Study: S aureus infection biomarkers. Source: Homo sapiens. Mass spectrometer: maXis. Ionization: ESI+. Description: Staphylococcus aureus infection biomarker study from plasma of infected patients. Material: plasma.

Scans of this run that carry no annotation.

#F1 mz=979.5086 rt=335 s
VS [> 50 %]: 120.0797; 136.0736; 248.1231; 416.2116
S [15–50 %]: 129.1008; 147.0769; 201.1200; 216.0988; 230.1117; 270.1435; 398.2034; 417.2141; 440.2150
M [4–15 %]: 121.0827; 130.0478; 169.0961; 234.1165; 283.1449; 376.1854; 379.1638; 643.7880; 702.3412

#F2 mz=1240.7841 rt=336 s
VS [> 50 %]: 288.1545; 416.2105
S [15–50 %]: 120.0792; 136.0738; 141.1029; 169.0961; 289.1581; 417.2128; 440.2149
M [4–15 %]: 129.1008; 147.0745; 187.1071; 229.1169; 247.1451; 248.1234; 270.1408; 283.1416; 398.1684; 398.1986; 400.2156; 401.2157; 441.2162

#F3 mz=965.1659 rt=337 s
VS [> 50 %]: 120.0788; 288.1534
S [15–50 %]: 136.0731; 147.0762; 169.0966; 216.0980; 248.1214; 270.1425; 289.1559; 416.2123; 440.2103
M [4–15 %]: 120.0510; 121.0809; 141.0960; 191.1054; 219.1456; 276.1317; 297.1540; 311.1403; 311.1659; 379.1617; 441.2159

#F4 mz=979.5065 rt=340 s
VS [> 50 %]: 120.0793; 136.0735; 248.1234; 416.2132
S [15–50 %]: 129.1001; 130.0477; 147.0749; 173.1262; 201.1222; 216.0961; 283.1450; 398.2007; 417.2125; 440.2142
M [4–15 %]: 101.0691; 159.0776; 202.1148; 230.1132; 251.1000; 270.1426; 311.1418; 606.2862

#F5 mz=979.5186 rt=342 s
VS [> 50 %]: 136.0739; 248.1235; 416.2113
S [15–50 %]: 101.0688; 120.0780; 129.1008; 130.0512; 147.0753; 169.0949; 201.1226; 216.0962; 270.1404; 276.1337; 398.1990; 417.2109; 440.2133
M [4–15 %]: 173.1262; 223.1106; 283.1429; 297.1557; 437.1972; 702.3527

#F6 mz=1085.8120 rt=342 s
VS [> 50 %]: 120.0785; 136.0741; 288.1553; 416.2110
S [15–50 %]: 129.1031; 169.0962; 201.1219; 216.0964; 234.1237; 248.1209; 270.1422; 398.2064; 440.2139
M [4–15 %]: 219.1460; 226.1179; 229.1161; 243.1306; 283.1401; 289.1580; 311.1607; 417.2186; 585.2500

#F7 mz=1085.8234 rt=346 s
VS [> 50 %]: 136.0739; 288.1566; 416.2147
S [15–50 %]: 101.0698; 120.0775; 121.0845; 129.1005; 137.0815; 141.1032; 169.0896; 173.1270; 216.0972; 219.1487; 230.1175; 248.1260; 270.1477; 289.1564; 398.2020; 440.2165; 441.2163; 529.2559
M [4–15 %]: 229.1139

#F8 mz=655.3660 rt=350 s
VS [> 50 %]: 337.1610; 339.1746
S [15–50 %]: 338.1660
M [4–15 %]: 158.1456; 220.1035; 340.1823

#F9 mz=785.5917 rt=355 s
VS [> 50 %]: 184.0715; 357.2774
S [15–50 %]: 358.2814
M [4–15 %]: 185.0747; 339.2663
W [≤ 4 %]: 124.9989; 161.1322; 167.1044; 175.1453; 181.1223; 189.1635; 201.1608; 203.1796; 215.1769; 221.1504; 257.2244; 261.1854; 359.2841

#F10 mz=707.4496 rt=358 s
VS [> 50 %]: 315.1547
S [15–50 %]: 184.0710; 316.1604; 415.2833
M [4–15 %]: 185.0754
W [≤ 4 %]: 202.0942; 317.1624; 337.2048; 413.2827; 414.2691; 477.1803; 478.3271; 622.0282

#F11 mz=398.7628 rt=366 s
VS [> 50 %]: 337.2024
S [15–50 %]: 163.0148; 184.0750; 319.1948; 338.2124
M [4–15 %]: 97.9499; 116.9842; 126.0030; 145.0512; 151.0371; 161.1294; 165.0119; 181.0263; 313.2082; 313.9438; 317.1797; 320.2003; 321.2063; 331.2116; 335.1958; 339.2159; 341.1944

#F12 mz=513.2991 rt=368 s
VS [> 50 %]: 104.1046; 457.2298
S [15–50 %]: 146.9800; 311.2548
M [4–15 %]: 86.0944; 180.9565; 184.0708; 216.9832; 240.0989; 311.1863; 312.2535; 417.2411; 447.1844; 476.3130; 477.3205
W [≤ 4 %]: 111.0779; 177.1128; 187.0222; 229.1378; 333.2373; 435.1863; 458.2442
